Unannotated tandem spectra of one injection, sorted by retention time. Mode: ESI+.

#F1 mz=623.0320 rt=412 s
623.0316 / 100, 540.0046 / 83, 477.9851 / 34, 558.0162 / 28, 393.9648 / 21, 475.9904 / 19, 455.9837 / 13, 331.9443 / 12, 413.9709 / 12, 415.9658 / 11, 541.0092 / 10, 351.9518 / 6, 457.9789 / 6, 289.9336 / 5, 290.9156 / 4, 478.9818 / 4, 353.9484 / 4, 395.9593 / 4

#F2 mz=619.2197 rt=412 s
540.0029 / 100, 477.9855 / 37, 558.0147 / 33, 393.9634 / 22, 475.9900 / 21, 455.9821 / 18, 413.9702 / 13, 415.9657 / 12, 331.9436 / 10, 351.9497 / 10, 541.0092 / 8, 457.9783 / 6, 289.9300 / 5, 290.9138 / 4, 353.9453 / 4, 269.9234 / 4, 478.9842 / 4, 395.9588 / 4

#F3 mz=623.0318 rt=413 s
623.0316 / 100, 540.0044 / 95, 477.9855 / 35, 558.0157 / 29, 475.9891 / 20, 393.9633 / 18, 455.9827 / 18, 415.9655 / 14, 413.9713 / 13, 331.9436 / 12, 541.0078 / 11, 351.9514 / 8, 289.9324 / 6, 457.9772 / 6, 353.9489 / 5, 478.9817 / 4, 311.9377 / 4, 290.9155 / 4

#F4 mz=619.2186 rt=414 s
540.0042 / 100, 477.9847 / 40, 558.0147 / 34, 393.9639 / 20, 475.9904 / 20, 455.9824 / 16, 415.9665 / 13, 413.9696 / 11, 541.0073 / 10, 331.9433 / 9, 351.9502 / 7, 289.9298 / 5, 457.9803 / 5, 290.9157 / 4, 395.9594 / 4, 373.9530 / 4, 353.9476 / 3, 493.9983 / 3

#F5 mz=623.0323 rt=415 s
623.0317 / 100, 540.0041 / 89, 477.9847 / 34, 558.0147 / 26, 393.9631 / 21, 475.9906 / 19, 455.9813 / 17, 413.9701 / 12, 415.9670 / 10, 541.0049 / 10, 331.9446 / 10, 351.9509 / 7, 457.9792 / 6, 289.9311 / 6, 287.9344 / 4, 290.9143 / 4, 291.9265 / 4, 478.9818 / 4

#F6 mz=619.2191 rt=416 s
540.0040 / 100, 477.9853 / 40, 558.0159 / 32, 475.9897 / 20, 393.9624 / 20, 455.9821 / 19, 415.9666 / 12, 413.9706 / 12, 331.9440 / 10, 351.9504 / 9, 541.0034 / 9, 289.9320 / 7, 125.9667 / 6, 457.9775 / 5, 333.9383 / 5, 353.9463 / 5, 290.9144 / 4, 269.9230 / 4

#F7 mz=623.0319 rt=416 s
623.0309 / 100, 540.0041 / 96, 477.9846 / 34, 558.0153 / 28, 475.9904 / 21, 393.9641 / 20, 455.9831 / 20, 413.9700 / 13, 415.9665 / 12, 331.9449 / 11, 541.0090 / 10, 351.9511 / 8, 457.9790 / 6, 289.9309 / 5, 353.9475 / 5, 373.9558 / 5, 478.9850 / 5, 269.9227 / 4

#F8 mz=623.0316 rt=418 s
623.0309 / 100, 540.0040 / 88, 477.9850 / 32, 558.0149 / 27, 475.9883 / 21, 393.9629 / 19, 455.9820 / 18, 413.9719 / 13, 415.9651 / 11, 331.9446 / 11, 541.0076 / 11, 289.9306 / 7, 457.9780 / 7, 351.9513 / 6, 353.9466 / 4, 329.9472 / 4, 291.9265 / 4, 373.9567 / 4

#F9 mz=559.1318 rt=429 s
559.1301 / 100, 158.9408 / 3, 200.9367 / 2, 301.0518 / 2, 184.8872 / 1, 226.9421 / 1, 377.1942 / 1

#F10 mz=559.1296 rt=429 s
559.1287 / 100, 357.0562 / 1, 200.9369 / 1, 184.8676 / 1, 223.0471 / 1, 80.9176 / 1, 238.9158 / 1

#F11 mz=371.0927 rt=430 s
284.9972 / 100, 266.9849 / 48, 299.0508 / 37, 73.0152 / 30, 285.9971 / 28, 268.9644 / 24, 355.0613 / 15, 286.9947 / 15, 167.0333 / 14, 149.0211 / 9, 225.0280 / 9, 250.9584 / 8, 270.9621 / 7, 300.0595 / 7, 281.0368 / 7, 266.0052 / 7, 283.0222 / 6, 169.0100 / 6

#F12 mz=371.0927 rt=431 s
284.9961 / 100, 266.9850 / 50, 299.0504 / 32, 268.9669 / 30, 73.0158 / 20, 267.9859 / 17, 281.0413 / 14, 300.0497 / 14, 285.9997 / 12, 283.0202 / 12, 286.9944 / 12, 167.0352 / 11, 149.0243 / 9, 303.0120 / 8, 169.0126 / 8, 269.9648 / 8, 355.0627 / 8, 91.0275 / 7

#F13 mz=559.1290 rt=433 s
559.1299 / 100, 200.9349 / 2, 184.8681 / 2, 128.9288 / 2, 91.0304 / 1

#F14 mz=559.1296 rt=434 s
559.1294 / 100, 184.8706 / 3, 158.9393 / 3, 80.9181 / 2

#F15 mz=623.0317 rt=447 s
623.0317 / 100, 540.0034 / 89, 477.9848 / 35, 558.0149 / 29, 475.9903 / 20, 455.9824 / 19, 393.9630 / 16, 415.9665 / 11, 413.9702 / 11, 331.9438 / 10, 541.0078 / 9, 351.9507 / 8, 457.9783 / 6, 353.9449 / 5, 289.9310 / 5, 287.9370 / 5, 395.9606 / 4, 329.9478 / 4

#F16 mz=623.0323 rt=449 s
623.0318 / 100, 540.0037 / 80, 477.9851 / 29, 558.0157 / 27, 393.9635 / 20, 475.9893 / 16, 455.9828 / 16, 415.9658 / 13, 413.9689 / 13, 541.0060 / 9, 331.9449 / 8, 351.9510 / 7, 457.9790 / 5, 289.9328 / 5, 478.9816 / 4, 290.9164 / 4, 373.9550 / 4, 269.9217 / 4

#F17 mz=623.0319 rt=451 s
623.0309 / 100, 540.0037 / 92, 477.9851 / 34, 558.0148 / 32, 393.9628 / 21, 475.9892 / 18, 455.9829 / 17, 415.9648 / 12, 413.9704 / 12, 331.9437 / 11, 541.0076 / 10, 351.9502 / 8, 289.9314 / 7, 287.9355 / 4, 457.9787 / 4, 269.9228 / 4, 353.9455 / 4, 329.9471 / 4

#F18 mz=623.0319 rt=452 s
623.0320 / 100, 540.0037 / 84, 477.9848 / 31, 558.0148 / 26, 393.9630 / 20, 475.9888 / 16, 455.9823 / 16, 415.9649 / 12, 413.9707 / 11, 541.0054 / 11, 331.9427 / 9, 351.9505 / 7, 457.9772 / 5, 289.9304 / 5

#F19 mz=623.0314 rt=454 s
623.0316 / 100, 540.0040 / 86, 477.9850 / 35, 558.0154 / 30, 393.9628 / 22, 475.9894 / 19, 455.9826 / 17, 415.9655 / 13, 413.9696 / 12, 541.0065 / 11, 331.9444 / 11, 351.9507 / 9, 353.9472 / 6, 457.9788 / 6, 289.9305 / 5, 287.9350 / 5, 395.9583 / 4

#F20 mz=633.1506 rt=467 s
633.1503 / 100, 184.8712 / 5, 329.2297 / 2, 158.9433 / 2, 346.7814 / 2, 226.9352 / 2, 355.0613 / 2, 404.7356 / 2, 185.8719 / 1, 301.0450 / 1, 149.0209 / 1, 284.7989 / 1, 312.8167 / 1, 357.0599 / 1, 356.0564 / 1, 431.0853 / 1, 80.9167 / 1, 286.9992 / 1

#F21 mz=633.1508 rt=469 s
633.1505 / 100, 357.0581 / 2, 355.0582 / 1, 356.0592 / 1, 299.0516 / 1, 286.9951 / 1, 223.0465 / 1

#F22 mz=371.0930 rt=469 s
284.9984 / 100, 266.9856 / 58, 299.0494 / 39, 268.9655 / 22, 73.0159 / 20, 286.9959 / 19, 285.9989 / 17, 281.0379 / 16, 184.8694 / 15, 267.9873 / 12, 303.0079 / 11, 91.0276 / 10, 149.0232 / 9, 167.0351 / 9, 284.0184 / 9, 283.0168 / 9, 301.0471 / 7, 282.0427 / 6

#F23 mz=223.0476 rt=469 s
208.9943 / 100, 207.0137 / 78, 190.9820 / 67, 209.9953 / 14, 208.0118 / 12, 210.9922 / 9, 73.0164 / 8, 155.9514 / 7, 191.9807 / 6, 132.9350 / 4, 151.0013 / 4, 189.0034 / 4, 137.9405 / 3, 178.9803 / 3, 162.9491 / 3

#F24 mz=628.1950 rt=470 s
355.0606 / 100, 299.0489 / 43, 223.0469 / 42, 356.0614 / 33, 284.9984 / 32, 225.0261 / 32, 359.0204 / 21, 300.0532 / 16, 371.0916 / 15, 281.0364 / 15, 266.9849 / 15, 357.0569 / 14, 286.9974 / 12, 429.0883 / 11, 224.0482 / 11, 372.0949 / 10, 167.0345 / 10, 285.9992 / 10

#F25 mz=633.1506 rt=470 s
633.1506 / 100, 184.8706 / 2, 357.0645 / 1, 299.0495 / 1, 361.0229 / 1, 223.0450 / 1, 373.0887 / 1, 284.7991 / 1, 355.0789 / 1

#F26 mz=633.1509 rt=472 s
633.1503 / 100, 184.8677 / 8, 346.7763 / 3, 186.8676 / 3, 357.0577 / 3, 226.9382 / 3, 252.8611 / 3, 404.7402 / 2, 508.6927 / 2, 158.9423 / 2, 294.8517 / 2, 302.8117 / 2, 242.8354 / 2, 226.8633 / 2, 301.0484 / 2, 185.8688 / 2, 162.8845 / 1

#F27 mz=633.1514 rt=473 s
633.1490 / 100, 284.8013 / 7, 346.7785 / 6, 184.8686 / 6, 158.9437 / 5, 162.8867 / 4, 185.8681 / 4, 226.8604 / 4, 226.9360 / 3, 80.9181 / 3, 309.1209 / 3, 404.7368 / 2, 371.7981 / 2, 362.8481 / 2, 357.0540 / 2, 82.9154 / 2, 200.9337 / 2, 252.8571 / 2

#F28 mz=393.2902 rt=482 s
149.0013 / 100, 393.2870 / 29, 184.8669 / 17, 158.9400 / 8, 150.0028 / 6, 202.0109 / 4

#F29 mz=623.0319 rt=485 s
623.0314 / 100, 540.0040 / 94, 477.9859 / 36, 558.0148 / 27, 393.9631 / 22, 475.9900 / 21, 455.9821 / 21, 413.9699 / 11, 415.9661 / 11, 331.9425 / 10, 541.0058 / 9, 351.9521 / 8, 289.9298 / 6, 457.9770 / 6, 353.9480 / 5, 478.9837 / 4, 269.9234 / 4, 395.9589 / 4

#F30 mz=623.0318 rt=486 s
623.0311 / 100, 540.0037 / 85, 477.9855 / 32, 558.0154 / 26, 475.9893 / 21, 393.9642 / 20, 455.9820 / 17, 413.9696 / 13, 415.9672 / 13, 351.9508 / 11, 331.9442 / 10, 541.0057 / 9, 289.9292 / 7, 457.9780 / 5, 373.9562 / 4, 478.9829 / 4, 269.9238 / 4, 291.9261 / 4

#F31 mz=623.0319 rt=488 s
623.0316 / 100, 540.0031 / 79, 477.9852 / 29, 558.0151 / 26, 393.9630 / 18, 475.9890 / 18, 455.9834 / 15, 415.9658 / 13, 413.9698 / 11, 541.0074 / 10, 331.9441 / 8, 351.9508 / 7, 289.9321 / 5, 291.9268 / 4, 457.9785 / 4, 287.9350 / 4, 269.9240 / 4

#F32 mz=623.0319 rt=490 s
623.0319 / 100, 540.0038 / 83, 477.9855 / 29, 558.0146 / 27, 393.9633 / 19, 475.9892 / 18, 455.9832 / 16, 413.9718 / 11, 541.0074 / 10, 331.9431 / 9, 415.9659 / 9, 351.9499 / 8, 289.9321 / 5, 457.9792 / 5, 291.9254 / 4, 373.9558 / 4, 269.9247 / 4

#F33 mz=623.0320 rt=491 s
623.0324 / 100, 540.0037 / 86, 477.9852 / 33, 558.0138 / 28, 393.9613 / 19, 475.9887 / 17, 455.9808 / 13, 413.9702 / 12, 415.9655 / 12, 331.9443 / 10, 541.0051 / 10, 351.9525 / 8, 289.9312 / 5, 333.9395 / 5, 559.0170 / 4, 457.9777 / 4, 287.9347 / 4, 395.9640 / 4

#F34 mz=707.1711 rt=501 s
707.1697 / 100, 357.0573 / 2, 355.0619 / 1, 301.0490 / 1, 356.0644 / 1, 299.0532 / 1, 223.0476 / 1, 373.0948 / 1, 284.9939 / 1, 284.8045 / 1, 281.0396 / 1, 184.8706 / 1, 225.0265 / 1, 341.0147 / 1, 200.9344 / 1, 300.0468 / 1, 358.0585 / 1, 361.0175 / 1

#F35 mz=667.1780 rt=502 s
359.0189 / 100, 341.0086 / 40, 360.0205 / 32, 355.0605 / 31, 239.0792 / 28, 149.0219 / 26, 429.0827 / 25, 225.0278 / 23, 299.0514 / 18, 284.9969 / 17, 167.0361 / 14, 342.0126 / 14, 361.0194 / 14, 221.0681 / 13, 622.0251 / 10, 73.0151 / 10, 343.0049 / 9, 356.0627 / 9

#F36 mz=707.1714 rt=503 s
707.1709 / 100, 356.0623 / 2, 357.0625 / 2, 355.0625 / 1, 223.0481 / 1, 225.0412 / 1, 299.0488 / 1, 284.9986 / 1, 301.0486 / 1, 300.0514 / 1, 431.0819 / 1, 360.0179 / 1, 359.0183 / 1, 281.0396 / 1, 361.0186 / 1, 284.8000 / 1, 359.0574 / 1, 184.8705 / 1

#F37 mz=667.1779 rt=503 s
359.0201 / 100, 360.0179 / 44, 622.0299 / 37, 225.0275 / 34, 341.0063 / 32, 167.0347 / 24, 284.8014 / 23, 355.0632 / 23, 239.0810 / 22, 299.0498 / 19, 284.9952 / 15, 361.0165 / 14, 429.0835 / 12, 342.9938 / 11, 147.0418 / 10, 184.8708 / 10, 221.0666 / 9, 357.0590 / 9

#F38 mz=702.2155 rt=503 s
355.0615 / 100, 359.0220 / 65, 299.0482 / 62, 356.0614 / 48, 184.8690 / 38, 371.0914 / 30, 223.0464 / 28, 281.0337 / 26, 284.9970 / 25, 225.0264 / 24, 429.0857 / 21, 266.9842 / 20, 346.7769 / 18, 430.0799 / 17, 373.0816 / 17, 301.0469 / 16, 372.0862 / 15, 357.0609 / 14

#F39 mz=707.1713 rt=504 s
707.1710 / 100, 184.8694 / 10, 284.8013 / 8, 200.9353 / 5, 355.0617 / 4, 346.7771 / 3, 357.0624 / 3, 361.0165 / 3, 285.8078 / 2, 342.7554 / 2, 119.0577 / 2, 299.0425 / 2, 167.0330 / 2, 336.9287 / 2, 216.9090 / 2

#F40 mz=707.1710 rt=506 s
707.1697 / 100, 184.8683 / 14, 346.7845 / 7, 200.9318 / 6, 284.7982 / 6, 90.9487 / 6, 252.8580 / 6, 369.7808 / 5, 361.0136 / 4, 80.9165 / 4, 64.9459 / 3

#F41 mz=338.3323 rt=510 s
256.2492 / 100, 298.2984 / 74, 257.2509 / 14, 299.3019 / 10, 102.0637 / 6, 238.2375 / 4, 296.3186 / 4, 180.1512 / 3, 119.0579 / 3, 152.1208 / 3, 109.0747 / 3, 116.0820 / 3, 139.0876 / 3, 121.0758 / 3, 114.0649 / 2, 135.0919 / 2, 105.0426 / 2, 172.1438 / 2

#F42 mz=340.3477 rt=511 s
256.2483 / 100, 298.2971 / 60, 340.3477 / 45, 257.2518 / 22, 299.3013 / 11, 238.2380 / 6, 95.0591 / 5, 88.0456 / 5, 83.0514 / 4, 107.0601 / 3, 338.3370 / 3, 123.0908 / 3, 204.0499 / 3, 121.0731 / 3, 102.1018 / 3

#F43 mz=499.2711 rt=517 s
499.2714 / 100, 184.8676 / 13, 162.8843 / 6, 226.9353 / 6, 190.8831 / 4, 185.8727 / 4, 284.8013 / 4, 158.9422 / 4, 107.9397 / 4, 302.8082 / 3, 242.8288 / 3, 294.9261 / 3, 229.1395 / 3, 287.0768 / 3, 346.7735 / 2, 182.8703 / 2

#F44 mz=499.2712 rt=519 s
499.2696 / 100, 184.8705 / 25, 284.8013 / 11, 158.9414 / 10, 80.9174 / 6, 185.8655 / 5, 252.8680 / 5, 346.7791 / 4, 497.2653 / 4, 226.9329 / 4, 107.9396 / 3, 285.8061 / 3, 286.8044 / 3, 163.8846 / 3, 162.8878 / 3

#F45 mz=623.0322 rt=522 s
623.0317 / 100, 540.0034 / 85, 477.9861 / 29, 558.0146 / 29, 475.9896 / 20, 393.9648 / 19, 455.9830 / 15, 413.9696 / 11, 415.9671 / 10, 541.0054 / 9, 331.9431 / 8, 351.9521 / 5, 289.9327 / 5, 457.9781 / 4, 353.9488 / 4, 291.9252 / 4, 395.9568 / 4

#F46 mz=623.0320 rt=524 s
623.0318 / 100, 540.0045 / 93, 477.9846 / 35, 558.0140 / 27, 393.9638 / 21, 475.9909 / 20, 455.9820 / 18, 413.9709 / 14, 415.9656 / 13, 331.9445 / 12, 541.0072 / 10, 351.9502 / 8, 457.9788 / 6, 289.9310 / 6, 290.9151 / 5, 125.9667 / 5, 373.9559 / 4, 353.9464 / 4

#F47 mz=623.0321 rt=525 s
623.0317 / 100, 540.0034 / 85, 477.9843 / 34, 558.0162 / 29, 393.9628 / 20, 475.9881 / 19, 455.9836 / 19, 415.9662 / 12, 413.9709 / 11, 541.0052 / 10, 331.9454 / 9, 351.9517 / 7, 457.9805 / 6, 289.9317 / 5, 287.9339 / 4, 269.9250 / 4

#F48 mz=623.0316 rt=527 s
623.0322 / 100, 540.0038 / 89, 558.0160 / 34, 477.9852 / 33, 475.9901 / 21, 393.9635 / 20, 455.9823 / 19, 331.9430 / 12, 415.9677 / 12, 413.9693 / 11, 541.0042 / 10, 351.9500 / 8, 457.9791 / 8, 289.9311 / 6, 125.9671 / 4, 333.9399 / 4, 353.9464 / 4, 269.9237 / 4

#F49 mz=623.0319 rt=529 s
623.0319 / 100, 540.0048 / 99, 477.9855 / 36, 558.0154 / 28, 475.9907 / 20, 393.9640 / 18, 455.9840 / 17, 415.9655 / 15, 413.9713 / 14, 331.9435 / 13, 541.0049 / 12, 351.9520 / 8, 289.9315 / 7, 457.9787 / 5, 353.9458 / 4, 290.9139 / 4, 269.9253 / 4, 287.9333 / 4

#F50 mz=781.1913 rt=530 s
781.1915 / 100, 355.0597 / 4, 356.0603 / 3, 299.0495 / 3, 357.0591 / 3, 301.0472 / 3, 284.8011 / 3, 300.0531 / 2, 342.7657 / 2, 361.0237 / 2, 359.0174 / 2, 184.8684 / 2, 352.7966 / 2, 158.9408 / 1, 372.0965 / 1, 371.0962 / 1, 223.0486 / 1, 358.0589 / 1

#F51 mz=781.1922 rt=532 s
781.1912 / 100, 355.0586 / 5, 357.0611 / 5, 356.0610 / 3, 299.0504 / 2, 373.0907 / 2, 361.0159 / 2, 301.0481 / 2, 359.0199 / 2, 431.0843 / 1, 223.0484 / 1, 284.9986 / 1, 360.0200 / 1, 343.0118 / 1, 371.0906 / 1, 358.0606 / 1, 341.0077 / 1, 300.0523 / 1

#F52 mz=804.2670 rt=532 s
541.1193 / 100, 467.0978 / 70, 359.0486 / 58, 542.1198 / 28, 468.0974 / 23, 285.0240 / 20, 355.0609 / 19, 543.1141 / 19, 469.0955 / 18, 544.1152 / 13, 360.0502 / 12, 284.8028 / 9, 299.0520 / 9, 226.9345 / 8, 470.0956 / 7, 184.8692 / 7, 342.7619 / 7, 136.9775 / 7

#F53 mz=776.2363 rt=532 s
355.0610 / 100, 299.0507 / 38, 356.0623 / 36, 359.0204 / 34, 223.0472 / 30, 371.0930 / 25, 284.9976 / 21, 429.0829 / 19, 357.0588 / 17, 281.0368 / 15, 341.0081 / 14, 372.0939 / 14, 297.0729 / 12, 300.0516 / 9, 224.0478 / 9, 225.0259 / 8, 358.0593 / 7, 360.0220 / 7

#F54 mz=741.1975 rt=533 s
299.0497 / 100, 359.0212 / 66, 239.0795 / 35, 281.0389 / 34, 149.0228 / 34, 167.0336 / 31, 300.0509 / 30, 415.0304 / 28, 147.0425 / 22, 416.0278 / 18, 284.9994 / 18, 341.0092 / 17, 225.0263 / 17, 221.0679 / 15, 344.9691 / 15, 360.0193 / 15, 355.0620 / 14, 73.0158 / 13

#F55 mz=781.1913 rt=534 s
781.1914 / 100, 284.8018 / 7, 357.0609 / 5, 342.7615 / 4, 300.0486 / 3, 359.0205 / 3, 80.9171 / 3, 346.7830 / 2, 373.0881 / 2, 356.0642 / 2, 184.8711 / 2, 90.9475 / 2, 352.7927 / 2, 285.8004 / 2, 158.9435 / 2, 355.0599 / 2, 344.7572 / 2, 73.0132 / 2

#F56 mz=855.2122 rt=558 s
855.2118 / 100, 355.0633 / 15, 356.0611 / 10, 357.0607 / 9, 371.0950 / 5, 299.0505 / 5, 359.0201 / 5, 300.0509 / 4, 361.0199 / 4, 358.0595 / 3, 284.9993 / 3, 301.0438 / 3, 360.0224 / 3, 226.9350 / 3, 431.0819 / 3, 286.9986 / 3, 373.0883 / 2, 429.0825 / 2

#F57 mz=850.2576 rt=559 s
355.0608 / 100, 371.0941 / 33, 356.0615 / 30, 299.0496 / 30, 359.0191 / 28, 429.0831 / 23, 223.0474 / 17, 357.0583 / 15, 284.9969 / 13, 372.0944 / 12, 445.1156 / 11, 430.0840 / 11, 373.0921 / 11, 300.0482 / 10, 360.0217 / 9, 281.0403 / 8, 297.0709 / 8, 341.0059 / 7

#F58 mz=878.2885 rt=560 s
541.1193 / 100, 542.1200 / 54, 543.1143 / 39, 359.0488 / 34, 433.0688 / 34, 467.0963 / 30, 468.1025 / 15, 355.0624 / 14, 615.1357 / 12, 469.0966 / 12, 544.1166 / 10, 434.0639 / 9, 299.0506 / 7, 356.0608 / 6, 285.0257 / 5, 545.1130 / 5, 341.0098 / 5, 360.0421 / 4

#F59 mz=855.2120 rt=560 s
855.2113 / 100, 355.0611 / 16, 357.0616 / 13, 356.0599 / 11, 373.0866 / 6, 360.0197 / 6, 372.0926 / 6, 371.0909 / 5, 431.0816 / 5, 299.0504 / 5, 300.0494 / 4, 284.9966 / 4, 359.0224 / 4, 361.0189 / 4, 224.0459 / 3, 301.0490 / 3, 223.0463 / 3, 429.0830 / 3

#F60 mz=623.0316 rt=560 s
623.0324 / 100, 540.0034 / 78, 477.9850 / 30, 558.0147 / 26, 475.9898 / 15, 393.9622 / 13, 415.9663 / 11, 413.9693 / 10, 455.9808 / 10, 331.9417 / 8, 541.0104 / 7, 457.9801 / 6, 353.9483 / 5, 289.9304 / 5, 351.9496 / 4, 373.9550 / 4, 395.9596 / 4, 291.9260 / 4

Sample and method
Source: Cyanobacteria
Instrument: maXis
Method: C18 reversed phase, ESI, maXis Q-TOF
Title: Cyanobacteria extracts and fractions - LC-MSMS
Tags: Cyanobacteria
